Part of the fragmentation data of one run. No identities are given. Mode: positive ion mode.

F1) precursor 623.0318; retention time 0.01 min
strong (>30%): 477.987 540.007 558.016 623.033
medium (5-30%): 289.942 331.953 351.960 393.972 413.975 415.974 455.986 457.988 475.992 478.991 541.010 559.025
weak (<5%): 125.991 269.936 274.932 287.946 290.926 291.940 329.956 333.951 353.956 395.964 416.955

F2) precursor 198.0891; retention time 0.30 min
strong (>30%): 113.000 139.016 152.038
medium (5-30%): 108.012 184.075 198.087
weak (<5%): 96.049 99.062 113.984 134.029 140.020 151.995 154.039 185.005

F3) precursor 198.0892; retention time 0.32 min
strong (>30%): 112.999 139.015 152.040
medium (5-30%): 108.011 112.075 166.066 184.078 190.964 198.087
weak (<5%): 98.985 103.055 124.118 125.066 169.058

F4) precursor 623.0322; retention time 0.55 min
strong (>30%): 477.989 540.005 558.018 623.033
medium (5-30%): 287.947 289.943 290.928 331.954 351.958 353.956 393.969 395.969 413.975 415.975 455.987 457.982 475.995 541.009
weak (<5%): 125.991 269.935 291.934 329.958 333.948 349.957 411.981 478.984 494.001 559.019

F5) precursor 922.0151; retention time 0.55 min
strong (>30%): 922.017
weak (<5%): 175.057 204.090 205.045 225.109 292.948 450.030 457.970 565.944 677.981 789.942 789.982 790.023 854.870

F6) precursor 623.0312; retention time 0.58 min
strong (>30%): 477.987 540.007 558.017 623.030
medium (5-30%): 287.949 289.944 331.953 333.952 351.963 352.947 393.972 413.978 415.972 455.988 457.984 475.992 478.989 541.009
weak (<5%): 269.932 290.925 291.939 292.926 311.950 329.956 353.959 373.967 416.965 559.019

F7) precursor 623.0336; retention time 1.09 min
strong (>30%): 477.989 540.006 558.016 623.032
medium (5-30%): 125.992 289.945 331.953 351.962 373.964 391.974 393.971 413.976 415.970 455.988 457.983 475.993 478.991 541.010
weak (<5%): 269.939 287.949 290.928 291.940 311.951 329.960 349.967 352.943 353.960 395.966

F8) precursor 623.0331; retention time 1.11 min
strong (>30%): 477.989 540.006 558.017 623.032
medium (5-30%): 287.946 289.946 331.955 351.962 373.965 393.970 413.976 415.973 455.988 457.985 475.994 541.008
weak (<5%): 125.992 204.974 269.934 290.928 291.934 309.955 311.949 329.960 333.949 352.947 395.967 478.987

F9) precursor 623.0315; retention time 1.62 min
strong (>30%): 477.988 540.006 558.015 623.031
medium (5-30%): 287.949 289.941 291.939 331.954 351.961 353.956 393.970 413.976 415.972 455.987 457.986 475.995 541.008
weak (<5%): 204.973 269.935 290.925 311.951 329.961 333.949 373.962 395.970 478.989 539.888 559.015

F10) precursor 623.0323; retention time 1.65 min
strong (>30%): 477.989 540.006 558.015 623.033
medium (5-30%): 125.991 289.940 331.953 351.961 393.969 413.975 415.970 455.986 457.978 475.989 478.984 541.007
weak (<5%): 204.975 269.939 287.950 290.929 291.939 329.959 333.949 353.947 373.965 395.966 414.964 559.026

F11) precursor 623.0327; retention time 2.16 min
strong (>30%): 477.988 540.006 558.016 623.031
medium (5-30%): 287.947 289.941 291.940 331.954 351.961 353.955 393.971 413.976 415.973 455.988 457.983 475.996 541.007
weak (<5%): 125.993 269.938 274.932 290.926 329.959 333.952 354.939 373.966 395.966 478.995

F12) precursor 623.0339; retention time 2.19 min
strong (>30%): 477.989 540.006 558.018 623.032
medium (5-30%): 287.947 289.945 331.953 351.957 353.955 393.971 413.979 415.974 455.986 457.983 475.995 541.008
weak (<5%): 125.993 269.937 274.932 290.930 291.940 329.964 333.948 352.947 373.965 395.960 478.990 559.023

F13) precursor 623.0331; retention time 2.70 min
strong (>30%): 477.988 540.005 558.019 623.033
medium (5-30%): 287.949 289.941 331.953 351.956 373.963 393.972 413.978 415.973 455.985 457.983 475.994 541.005
weak (<5%): 125.992 245.938 269.940 291.936 311.952 329.958 333.952 353.954 395.963 416.963 478.985 559.017

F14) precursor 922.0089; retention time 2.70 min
strong (>30%): 922.016
medium (5-30%): 301.077 789.992
weak (<5%): 261.109 300.960 301.018 301.115 302.083 389.472 401.004 551.972 565.966 677.986 824.274

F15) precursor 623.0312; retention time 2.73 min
strong (>30%): 477.990 540.003 558.017 623.030
medium (5-30%): 269.938 289.943 290.928 329.956 331.953 351.957 353.956 393.969 413.976 415.972 455.988 457.985 475.992 478.984 541.012 559.023
weak (<5%): 248.983 274.932 287.947 291.938 349.967 352.949 373.958 395.967

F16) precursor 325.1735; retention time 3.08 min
strong (>30%): 136.076 164.071
medium (5-30%): 124.075 152.057 182.080
weak (<5%): 97.105 105.070 107.091 124.049 126.104 137.945 138.092 139.002 147.121 162.095 165.073 223.116 233.036 235.145 246.154 250.072 261.135 262.085 265.210 292.237 308.159 308.209 310.232

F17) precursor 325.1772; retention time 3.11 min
strong (>30%): 136.075 164.070
medium (5-30%): 105.061 122.060 124.075 126.080 137.084 164.043 165.079 182.082 183.085 233.087 292.236 310.243
weak (<5%): 120.078 135.035 138.092 166.997 175.009 186.140 201.135 207.009 209.001 215.024 229.096 233.029 253.006 274.222

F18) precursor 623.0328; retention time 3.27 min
strong (>30%): 477.988 540.006 558.017 623.032
medium (5-30%): 125.994 287.946 289.943 331.951 333.954 351.957 353.954 393.967 395.967 413.977 415.973 455.988 457.986 475.995 478.985 541.014
weak (<5%): 204.976 267.939 290.929 291.934 352.942 391.976 411.979 559.010

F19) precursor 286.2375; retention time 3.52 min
strong (>30%): 250.214 268.226 286.236
medium (5-30%): 167.038 251.223 269.229
weak (<5%): 95.085 107.059 109.102 121.101 147.120 207.069 222.193 240.195 250.167

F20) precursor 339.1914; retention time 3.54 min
strong (>30%): 136.075 164.072 245.047
medium (5-30%): 131.048 137.080 165.073 182.084
weak (<5%): 105.075 123.081 133.099 137.064 145.105 148.117 155.034 164.108 177.107 185.017 199.027 199.077 199.096 201.030 219.030 223.081 229.104 239.176 258.034 265.195 299.303

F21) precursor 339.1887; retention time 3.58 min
strong (>30%): 136.076 164.072
medium (5-30%): 165.073 166.075 182.087 183.040 245.047
weak (<5%): 109.063 120.081 149.021 153.067 155.048 185.084 187.038 188.023 189.063 193.991 195.076 198.965 199.162 200.049 216.060 216.121 216.979 218.018 223.142 279.089

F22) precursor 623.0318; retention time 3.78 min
strong (>30%): 393.970 477.990 540.006 558.016 623.031
medium (5-30%): 269.935 287.949 289.944 331.953 333.949 351.960 413.976 415.970 455.984 457.983 475.990 541.010 559.024
weak (<5%): 311.951 329.959 349.963 352.950 353.951 354.944 373.960 391.971 395.968 478.988

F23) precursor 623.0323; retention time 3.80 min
strong (>30%): 477.987 540.005 558.015 623.033
medium (5-30%): 269.939 287.946 289.944 291.940 331.954 351.957 353.956 373.967 393.968 413.977 415.972 455.986 457.980 475.994 541.009
weak (<5%): 125.993 204.972 290.928 292.923 309.948 349.966 395.969 478.990 539.893

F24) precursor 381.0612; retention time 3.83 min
strong (>30%): 181.049
medium (5-30%): 147.043 182.051 301.105
weak (<5%): 184.037 299.091 301.041 302.107 381.059

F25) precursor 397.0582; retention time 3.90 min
strong (>30%): 181.049
medium (5-30%): 98.987 163.038 164.043 182.048 199.076 241.118 315.066 317.049 317.101 318.098 388.966 394.994
weak (<5%): 119.084 135.048 138.033 155.063 176.996 194.120 207.064 208.079 268.068 297.083 299.168 301.090 303.018 315.093 379.950

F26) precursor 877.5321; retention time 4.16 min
strong (>30%): 349.214 367.225 385.236 403.246 421.257
medium (5-30%): 319.210 321.221 331.205 337.218 338.223 339.231 350.219 351.232 355.227 368.229 369.239 370.248 373.238 386.243 387.252 388.252 404.248 405.264 422.256 439.271 440.299
weak (<5%): 311.200 332.207

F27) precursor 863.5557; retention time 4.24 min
strong (>30%): 369.242 387.253 405.256 445.260
medium (5-30%): 333.204 349.218 351.227 352.223 367.217 370.244 371.248 385.230 388.246 389.264 405.215 406.267 421.197 421.234 423.264 424.281 427.245 429.266 443.215 443.246 445.225 459.209 461.245 463.263

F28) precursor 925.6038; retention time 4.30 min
strong (>30%): 351.227 369.241 370.248 387.252 405.259
medium (5-30%): 207.174 333.221 334.226 352.232 353.245 371.256 388.255 389.265 406.263 423.272 922.012 923.012
weak (<5%): 179.147 189.170 281.183 295.168 323.226 351.141 367.223 385.232 421.258 439.316 467.306

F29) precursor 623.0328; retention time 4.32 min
strong (>30%): 477.990 540.007 623.030
medium (5-30%): 290.929 329.962 331.953 351.964 391.978 393.969 413.977 415.974 455.986 457.981 475.994 541.011 558.018
weak (<5%): 247.931 287.948 289.947 291.943 333.950 352.946 353.955 373.963 395.962 478.976 479.003 559.020

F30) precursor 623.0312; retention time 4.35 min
strong (>30%): 477.989 540.007 558.013 623.032
medium (5-30%): 289.942 331.957 351.959 352.950 353.957 393.970 413.977 415.970 455.987 475.992 478.984 541.011
weak (<5%): 269.940 287.949 290.925 291.940 329.958 373.968 395.960 457.984 539.868

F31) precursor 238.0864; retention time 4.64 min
strong (>30%): 165.071 192.080 238.086
medium (5-30%): 132.046 191.074 193.083 196.072 220.078 221.082
weak (<5%): 105.032 130.029 133.051 146.025 152.061 165.031 166.077 167.079 177.056 180.084 182.089 183.099 189.045 190.061 194.086 208.078 209.035 209.083 224.065

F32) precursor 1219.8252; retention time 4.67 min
strong (>30%): 353.245 371.256 389.267 813.551
medium (5-30%): 335.235 354.249 372.261 390.271 407.277 795.539 814.554 815.556
weak (<5%): 271.169 336.239 355.253 391.273 796.543

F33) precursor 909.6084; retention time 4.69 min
strong (>30%): 353.245 371.256 389.267
medium (5-30%): 205.158 245.153 271.169 317.227 335.235 336.240 354.249 372.260 390.268 439.319 467.313 485.322
weak (<5%): 189.163 246.157 253.159 272.171 279.159 285.185 297.185 311.198 355.253 369.241 421.305 440.320 468.320

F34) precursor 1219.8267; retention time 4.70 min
strong (>30%): 353.246 371.256 389.266 390.274
medium (5-30%): 271.167 335.236 336.239 354.247 372.260 407.278 408.280 813.547 814.554
weak (<5%): 191.146 245.160 354.201 355.235 371.169 373.275 389.147 391.258 391.283 429.260 467.315 483.310 795.549 813.443 814.488

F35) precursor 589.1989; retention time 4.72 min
strong (>30%): 589.200
medium (5-30%): 487.132 488.180 501.146
weak (<5%): 488.135 489.137 489.177 501.072 502.150 515.169 516.171 517.169 574.170

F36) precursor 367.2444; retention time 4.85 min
strong (>30%): 367.241
medium (5-30%): 365.231
weak (<5%): 105.070 133.949 135.120 143.088 145.108 146.109 155.089 163.113 177.090 179.098 195.027 197.131 219.097 220.182 223.144 230.926 238.170 243.138 243.218 275.119 285.090 295.153 347.216 351.221

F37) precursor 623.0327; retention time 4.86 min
strong (>30%): 477.991 540.006 558.015 623.033
medium (5-30%): 269.940 287.947 289.945 291.938 331.951 351.960 353.946 373.960 393.969 395.966 413.977 415.973 455.989 457.984 475.991 478.990 541.012
weak (<5%): 204.976 290.010 329.953 333.943 391.975 559.016 602.023

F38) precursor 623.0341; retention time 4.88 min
strong (>30%): 477.990 540.008 558.012 623.033
medium (5-30%): 269.932 287.941 289.945 290.928 329.959 331.954 333.952 351.960 352.940 353.959 393.969 395.972 413.975 415.972 455.989 457.983 475.997 478.987 541.006 559.018
weak (<5%): 349.966 354.939 373.964 496.002

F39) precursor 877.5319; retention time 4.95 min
strong (>30%): 339.231 367.226 375.251 385.236 403.246
medium (5-30%): 321.222 340.235 349.216 357.242 368.229 376.254 386.239 404.250 421.257
weak (<5%): 303.207 322.225 358.244 387.241 405.256 422.261 439.266

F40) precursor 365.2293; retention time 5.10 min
strong (>30%): 365.227
medium (5-30%): 239.111 363.189 363.226
weak (<5%): 108.967 183.108 191.105 213.165 254.207 261.214

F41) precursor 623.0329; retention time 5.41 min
strong (>30%): 477.986 540.006 558.016 623.031
medium (5-30%): 204.973 289.938 291.940 331.952 333.954 351.961 393.971 413.976 415.973 455.987 457.987 475.993 478.989 541.008 559.020
weak (<5%): 125.992 269.930 287.951 352.949 353.950 373.966 395.974 411.976 542.017

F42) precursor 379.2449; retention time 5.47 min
strong (>30%): 379.246
medium (5-30%): 95.081 150.076 171.062 299.062
weak (<5%): 95.039 105.070 107.086 120.143 121.031 123.037 167.029 175.146 179.145 197.070 209.073 261.144 294.967 299.094 361.235

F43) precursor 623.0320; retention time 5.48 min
strong (>30%): 477.990 540.006 558.018 623.033
medium (5-30%): 289.945 291.938 331.951 333.943 351.959 353.952 393.972 395.968 413.974 415.975 455.988 457.990 475.988 541.013
weak (<5%): 125.994 204.972 245.938 247.931 290.925 329.963 349.962 391.965 416.952 559.019

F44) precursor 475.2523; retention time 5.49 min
strong (>30%): 439.265
medium (5-30%): 145.100 337.181 440.211 440.273 473.256
weak (<5%): 95.092 134.097 135.118 149.133 159.096 161.132 175.147 176.083 191.032 201.169 203.104 203.168 215.132 215.175 219.178 231.180 238.070 253.193 281.084 315.231 338.184 439.161

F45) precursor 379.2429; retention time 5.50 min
strong (>30%): 379.240
medium (5-30%): 105.069 171.032 209.066 213.166 215.057 217.054 269.106 299.099 305.149 377.260
weak (<5%): 159.109 189.156

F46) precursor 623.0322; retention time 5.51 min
strong (>30%): 477.988 540.007 558.020 623.032
medium (5-30%): 287.950 289.942 331.950 333.949 351.958 393.970 413.975 415.968 455.986 457.980 475.997 478.983 541.008
weak (<5%): 125.992 247.934 269.937 291.941 292.922 329.956 353.948 373.958 391.972 395.966 415.926

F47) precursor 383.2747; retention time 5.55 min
strong (>30%): 383.274
weak (<5%): 107.093 109.101 131.087 132.093 133.098 134.991 135.121 144.105 157.092 159.117 161.115 175.111 191.061 197.122 199.107 207.204 211.144 214.133 241.001 241.043 303.043 327.235 347.172 347.219 381.253

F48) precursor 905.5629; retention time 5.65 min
strong (>30%): 353.247 385.237 389.266 417.255 418.267
medium (5-30%): 207.130 321.224 339.232 340.236 349.222 354.245 357.234 367.224 368.234 371.258 372.252 381.255 386.242 390.274 399.256 400.244 417.198 419.273 435.275 453.287 475.264 516.255 551.253

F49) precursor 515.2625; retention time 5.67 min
strong (>30%): 515.261
medium (5-30%): 187.145 513.345
weak (<5%): 95.057 133.102 140.070 147.084 159.119 163.144 175.144 183.110 196.051 197.133 205.131 205.158 219.137 233.150 240.157 305.070 311.075 343.228 353.257 381.256 396.174 465.286 487.258 492.230 512.268

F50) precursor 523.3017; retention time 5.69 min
strong (>30%): 523.301
medium (5-30%): 184.073 479.305
weak (<5%): 104.101 121.105 125.091 137.087 143.008 161.129 175.145 185.077 203.152 215.145 222.163 234.156 290.143 295.072 302.090 394.328 411.316 421.313 433.309 480.311 497.333 507.299 521.295

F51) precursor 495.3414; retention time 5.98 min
strong (>30%): 184.071 495.343
medium (5-30%): 104.108 159.113 205.163 257.203
weak (<5%): 95.045 101.058 104.089 107.046 109.091 119.076 120.082 139.081 155.138 165.133 183.114 188.146 191.177 215.156 218.093 226.133 233.128 293.189 333.191 379.234 448.393 493.335

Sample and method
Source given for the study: animalia
Instrument: maXis
Preparation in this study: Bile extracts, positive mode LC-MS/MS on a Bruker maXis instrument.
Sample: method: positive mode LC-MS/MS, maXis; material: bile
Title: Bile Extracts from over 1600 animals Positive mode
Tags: Bile Acids, Animals, Bile Salts
